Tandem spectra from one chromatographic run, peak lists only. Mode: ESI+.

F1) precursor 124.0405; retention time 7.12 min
78.037 61 / 114.966 25 / 124.040 999

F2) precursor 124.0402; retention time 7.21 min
84.089 57 / 106.022 20 / 122.025 49 / 124.040 999

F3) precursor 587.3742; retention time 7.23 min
121.106 39 / 122.029 34 / 144.105 54 / 295.224 35 / 342.245 39 / 365.268 72 / 366.274 72 / 552.372 38 / 584.398 50 / 587.370 999

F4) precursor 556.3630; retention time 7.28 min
135.118 113 / 152.039 98 / 175.076 101 / 198.054 125 / 216.063 999 / 292.299 90 / 464.317 291 / 553.360 168 / 553.401 102 / 554.426 132

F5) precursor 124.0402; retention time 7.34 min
83.061 28 / 90.952 36 / 96.046 27 / 124.041 999

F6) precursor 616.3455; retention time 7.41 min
207.004 153 / 225.019 143 / 250.047 114 / 268.057 86 / 286.068 971 / 287.070 114 / 598.338 140 / 602.368 75 / 613.363 86 / 616.343 999

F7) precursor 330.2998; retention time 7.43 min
81.075 123 / 118.898 111 / 135.120 117 / 140.956 111 / 163.851 117 / 219.052 114 / 248.246 133 / 282.278 108 / 328.171 139 / 330.298 999

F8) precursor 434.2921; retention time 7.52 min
134.027 882 / 136.121 184 / 221.155 196 / 291.224 157 / 299.252 224 / 415.286 211 / 417.300 244 / 432.283 246 / 432.356 164 / 434.291 999

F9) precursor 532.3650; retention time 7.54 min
135.120 36 / 201.071 201 / 209.103 40 / 223.166 46 / 512.337 36 / 529.306 73 / 529.339 53 / 530.316 73 / 530.372 43 / 532.367 999

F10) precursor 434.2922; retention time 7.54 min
81.072 282 / 107.089 253 / 119.089 340 / 134.027 452 / 149.101 265 / 162.021 282 / 253.194 274 / 399.287 332 / 414.322 216 / 434.296 999

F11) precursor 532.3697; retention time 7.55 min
81.072 157 / 187.151 50 / 201.073 133 / 248.067 81 / 260.119 59 / 529.312 114 / 529.349 96 / 530.311 78 / 530.351 104 / 532.370 999

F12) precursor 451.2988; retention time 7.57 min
162.025 68 / 179.049 275 / 282.279 108 / 313.273 999 / 314.277 93 / 393.241 81 / 436.283 237 / 451.296 65

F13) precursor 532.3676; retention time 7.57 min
83.088 59 / 99.082 78 / 137.064 65 / 147.120 61 / 161.127 59 / 201.071 177 / 260.119 101 / 529.324 142 / 530.297 73 / 532.366 999

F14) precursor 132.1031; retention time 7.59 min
86.098 999 / 113.965 116 / 132.102 826

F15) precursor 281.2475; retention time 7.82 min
83.087 815 / 136.929 666 / 154.943 643 / 185.148 735 / 195.136 528 / 239.135 999 / 257.135 620 / 260.160 976 / 263.226 849 / 281.246 769

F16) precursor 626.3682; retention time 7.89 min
162.116 138 / 286.068 786 / 292.303 321 / 293.310 155 / 534.308 183 / 608.391 138 / 623.408 311 / 624.371 168 / 624.445 221 / 626.372 999

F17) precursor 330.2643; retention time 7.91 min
76.041 599 / 95.088 97 / 97.103 111 / 219.211 125 / 237.222 92 / 310.311 155 / 311.311 164 / 312.253 999 / 313.264 140 / 330.263 539

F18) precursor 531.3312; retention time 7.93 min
389.305 55 / 431.312 42 / 469.330 96 / 515.378 50 / 528.305 52 / 528.338 58 / 529.259 57 / 529.311 123 / 529.350 187 / 531.329 999

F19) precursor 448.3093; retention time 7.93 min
119.090 102 / 134.028 822 / 179.036 74 / 210.082 59 / 231.138 57 / 313.274 122 / 385.278 113 / 446.256 62 / 446.333 59 / 448.305 999

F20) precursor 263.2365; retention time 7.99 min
95.087 232 / 133.101 254 / 147.116 206 / 163.147 197 / 203.179 280 / 229.128 162 / 242.200 166 / 245.232 329 / 257.149 180 / 263.236 999

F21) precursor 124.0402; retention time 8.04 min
83.060 57 / 124.040 999

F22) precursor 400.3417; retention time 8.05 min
83.087 17 / 85.031 340 / 86.033 19 / 109.104 16 / 144.103 59 / 199.076 41 / 264.274 43 / 299.162 28 / 341.271 59 / 400.341 999

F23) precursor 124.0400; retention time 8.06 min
96.046 40 / 124.040 999

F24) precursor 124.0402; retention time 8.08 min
123.057 131 / 123.094 39 / 124.041 999 / 124.088 164

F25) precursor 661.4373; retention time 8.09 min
229.155 999 / 230.157 116 / 389.181 63 / 661.436 303

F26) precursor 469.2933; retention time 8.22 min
98.986 327 / 155.011 999 / 156.016 50 / 173.022 403 / 229.046 669 / 297.279 96 / 313.274 57 / 395.255 185 / 466.262 49 / 469.291 643

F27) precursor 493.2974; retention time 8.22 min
195.006 180 / 251.031 230 / 313.273 280 / 331.286 197 / 339.289 509 / 473.363 180 / 475.375 132 / 490.354 226 / 491.275 999 / 491.333 170

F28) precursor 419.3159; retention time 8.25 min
133.100 472 / 197.080 688 / 309.256 865 / 337.250 401 / 355.266 799 / 373.274 696 / 383.294 535 / 399.329 437 / 417.294 413 / 419.315 999

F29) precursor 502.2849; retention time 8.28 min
327.292 999 / 328.292 210 / 339.291 323 / 415.255 278 / 433.264 444 / 451.274 870 / 452.276 238 / 479.263 621 / 499.353 230 / 500.383 216

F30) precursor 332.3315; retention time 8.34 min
81.072 19 / 91.055 88 / 239.236 61 / 240.268 222 / 241.274 38 / 313.275 36 / 313.327 27 / 330.170 24 / 330.342 36 / 332.331 999

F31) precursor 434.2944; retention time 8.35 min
133.034 200 / 179.038 887 / 196.063 776 / 207.171 194 / 326.271 506 / 358.242 503 / 418.301 256 / 419.315 253 / 432.276 246 / 434.290 999

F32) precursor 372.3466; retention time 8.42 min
88.081 161 / 282.317 126 / 292.302 119 / 298.302 93 / 310.311 321 / 328.317 457 / 329.326 183 / 336.322 91 / 355.258 146 / 372.345 999

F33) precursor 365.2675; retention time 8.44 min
149.107 190 / 275.121 133 / 281.117 133 / 319.259 176 / 345.324 340 / 346.329 266 / 347.335 173 / 363.250 999 / 363.337 609 / 365.264 679

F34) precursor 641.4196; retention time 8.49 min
137.060 103 / 145.062 235 / 309.087 72 / 445.366 92 / 623.408 999 / 624.410 306 / 625.414 163 / 638.422 70 / 639.402 115 / 641.421 264

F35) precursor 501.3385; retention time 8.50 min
85.032 71 / 155.011 66 / 327.288 999 / 328.291 205 / 339.290 174 / 461.262 110 / 463.281 88 / 498.326 109 / 498.830 79 / 499.336 159

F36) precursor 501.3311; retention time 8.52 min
81.073 81 / 121.100 65 / 155.009 67 / 327.290 999 / 328.292 242 / 339.287 170 / 461.268 123 / 498.372 93 / 499.305 151 / 499.369 121

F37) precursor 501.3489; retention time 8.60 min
159.115 56 / 163.125 57 / 279.164 58 / 327.288 587 / 328.292 92 / 463.359 54 / 498.212 53 / 499.317 203 / 499.342 216 / 501.344 999

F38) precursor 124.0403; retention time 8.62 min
80.051 53 / 88.010 78 / 117.960 50 / 124.041 999

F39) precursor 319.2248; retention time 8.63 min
109.103 227 / 111.084 310 / 151.102 269 / 160.123 296 / 265.253 613 / 283.265 806 / 284.264 503 / 298.881 255 / 306.693 269 / 319.221 999

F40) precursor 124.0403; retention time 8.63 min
84.044 51 / 124.040 999

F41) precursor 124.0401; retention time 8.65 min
94.064 19 / 115.960 37 / 124.041 999

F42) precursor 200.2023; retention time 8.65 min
104.867 34 / 121.076 42 / 153.169 87 / 181.157 172 / 182.156 38 / 183.100 36 / 188.126 57 / 200.202 999

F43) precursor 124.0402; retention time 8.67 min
123.057 90 / 123.093 163 / 124.041 999 / 124.089 501

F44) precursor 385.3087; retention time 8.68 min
185.139 564 / 187.152 541 / 203.174 682 / 211.069 658 / 229.193 858 / 236.155 999 / 247.080 741 / 296.257 564 / 339.201 670 / 375.243 729

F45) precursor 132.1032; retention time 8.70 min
86.099 999 / 100.028 55 / 113.964 40 / 132.103 817

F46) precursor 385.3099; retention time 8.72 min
99.084 167 / 101.061 224 / 135.120 254 / 215.182 224 / 225.159 164 / 236.158 190 / 265.123 154 / 282.279 187 / 365.300 150 / 385.309 999

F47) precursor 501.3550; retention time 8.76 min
85.101 20 / 93.074 23 / 107.087 17 / 327.292 67 / 389.188 17 / 498.334 26 / 499.273 30 / 499.318 41 / 499.372 36 / 501.354 999

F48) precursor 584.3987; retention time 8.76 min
137.060 220 / 193.068 133 / 288.089 166 / 461.347 140 / 566.390 999 / 567.395 387 / 568.383 182 / 582.347 157 / 582.893 362 / 584.400 436

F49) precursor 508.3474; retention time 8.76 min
104.110 431 / 133.086 561 / 142.030 855 / 184.074 546 / 251.202 410 / 505.345 884 / 506.310 503 / 506.346 683 / 506.396 481 / 508.347 999

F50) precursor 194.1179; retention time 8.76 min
125.092 74 / 135.045 291 / 136.049 74 / 172.993 83 / 185.034 74 / 194.117 999

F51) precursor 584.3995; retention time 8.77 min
125.060 94 / 137.062 166 / 179.071 114 / 445.365 134 / 564.361 95 / 566.387 999 / 567.392 276 / 568.398 94 / 582.372 193 / 584.400 326

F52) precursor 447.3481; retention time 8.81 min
109.105 416 / 119.086 495 / 123.047 442 / 139.079 389 / 163.110 407 / 168.093 442 / 195.134 495 / 203.139 495 / 429.330 963 / 445.333 999

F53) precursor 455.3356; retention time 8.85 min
89.059 52 / 115.036 48 / 119.090 59 / 133.086 54 / 137.087 47 / 170.116 54 / 201.166 48 / 453.295 190 / 453.792 277 / 455.331 999

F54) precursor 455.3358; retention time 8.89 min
161.137 125 / 257.196 83 / 313.265 93 / 342.242 112 / 353.343 104 / 356.323 83 / 452.801 108 / 453.296 694 / 453.790 195 / 455.332 999

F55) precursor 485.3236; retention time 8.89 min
149.096 52 / 163.074 125 / 187.036 80 / 262.153 65 / 321.240 52 / 321.281 86 / 447.346 76 / 483.305 270 / 483.374 59 / 485.323 999

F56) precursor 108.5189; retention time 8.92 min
78.001 313 / 87.006 802 / 95.956 45 / 96.011 999 / 96.061 52 / 105.014 117

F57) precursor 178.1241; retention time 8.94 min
119.050 288 / 122.082 131 / 168.027 187 / 178.123 999

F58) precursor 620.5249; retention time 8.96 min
319.221 44 / 321.239 999 / 322.243 146 / 322.272 384 / 323.276 54 / 617.367 64 / 617.419 69 / 618.398 55

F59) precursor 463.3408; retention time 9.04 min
145.103 388 / 149.101 294 / 205.161 252 / 275.200 257 / 333.286 313 / 349.242 257 / 445.335 929 / 446.335 364 / 461.271 999 / 461.322 551

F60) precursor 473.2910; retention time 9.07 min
119.089 311 / 121.102 472 / 147.115 407 / 149.096 367 / 183.063 281 / 209.151 266 / 277.214 296 / 470.427 251 / 471.318 271 / 473.285 999

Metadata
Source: Mus musculus
Acquired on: maXis
This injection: time: 11 months; health: Colon, NASH, obese, CD8KO; genotype: Cd8a knockout; extract: ethanol-water (9:1); antibiotics: none; method: reverse phase C18, ESI positive, maXis Impact HD; material: feces; strain: C57Bl/6; treatment: high-fat diet
Dataset: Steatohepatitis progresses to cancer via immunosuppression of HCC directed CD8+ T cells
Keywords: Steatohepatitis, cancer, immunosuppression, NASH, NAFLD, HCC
